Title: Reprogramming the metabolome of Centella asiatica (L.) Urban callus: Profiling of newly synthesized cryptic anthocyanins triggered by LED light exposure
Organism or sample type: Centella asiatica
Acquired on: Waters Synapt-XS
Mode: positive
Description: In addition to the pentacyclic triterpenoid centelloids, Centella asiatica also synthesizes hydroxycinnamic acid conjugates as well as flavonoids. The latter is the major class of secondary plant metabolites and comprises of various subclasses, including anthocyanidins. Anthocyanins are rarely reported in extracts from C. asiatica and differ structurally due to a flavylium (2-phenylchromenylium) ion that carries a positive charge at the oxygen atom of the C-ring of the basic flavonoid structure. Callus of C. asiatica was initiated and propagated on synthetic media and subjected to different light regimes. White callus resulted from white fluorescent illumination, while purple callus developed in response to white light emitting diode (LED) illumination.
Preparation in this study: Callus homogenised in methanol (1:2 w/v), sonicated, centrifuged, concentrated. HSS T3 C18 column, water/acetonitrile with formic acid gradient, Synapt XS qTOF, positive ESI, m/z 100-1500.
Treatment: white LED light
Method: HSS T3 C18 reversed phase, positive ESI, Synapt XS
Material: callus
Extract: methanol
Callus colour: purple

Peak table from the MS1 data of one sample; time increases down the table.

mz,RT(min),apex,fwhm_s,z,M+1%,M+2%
158.014,7.05,2.2e2,1,-,-,-
403.153,7.05,7.1e2,3,1,20,-
227.157,7.05,3.3e2,3,-,-,-
461.174,7.06,2.3e2,3,-,-,-
280.114,7.06,2.2e2,2,-,-,-
284.183,7.06,5.0e2,3,-,-,-
224.146,7.08,3.2e2,6,-,-,-
392.219,7.08,2.4e2,2,-,-,-
446.201,7.08,3.7e2,5,-,-,-
397.181,7.08,2.1e2,2,-,-,-
200.004,7.08,4.9e2,70,-,-,-
502.186,7.08,3.1e2,2,-,-,-
195.118,7.09,6.2e2,2,-,-,-
177.069,7.09,4.6e2,3,-,-,-
194.129,7.10,2.2e2,1,-,-,-
357.144,7.10,6.0e2,3,-,-,-
477.226,7.11,3.5e2,2,-,-,-
339.134,7.11,3.4e2,5,-,-,-
417.160,7.11,2.5e2,3,-,-,-
482.184,7.11,2.2e2,3,-,-,-
193.102,7.11,5.5e2,2,-,-,-
332.699,7.11,3.4e2,2,2,34,-
482.164,7.11,3.2e2,2,-,-,-
448.181,7.11,2.9e2,2,-,-,-
364.292,7.12,2.4e2,2,-,-,-
481.172,7.13,6.3e2,1,-,-,-
407.217,7.13,2.8e2,3,-,-,-
354.177,7.13,2.6e2,3,-,-,-
474.196,7.13,2.6e2,3,-,-,-
339.129,7.13,2.3e2,2,-,-,-
463.195,7.14,2.5e2,3,-,-,-
407.227,7.14,2.6e2,3,-,-,-
354.311,7.14,2.6e2,3,-,-,-
181.147,7.15,4.0e2,4,-,-,-
227.156,7.15,4.0e2,3,-,-,-
325.162,7.15,3.6e2,2,-,-,-
191.010,7.15,2.6e2,1,-,-,-
477.238,7.15,4.7e2,2,1,26,-
461.168,7.15,2.3e2,2,-,-,-
158.973,7.16,2.9e2,33,-,-,-
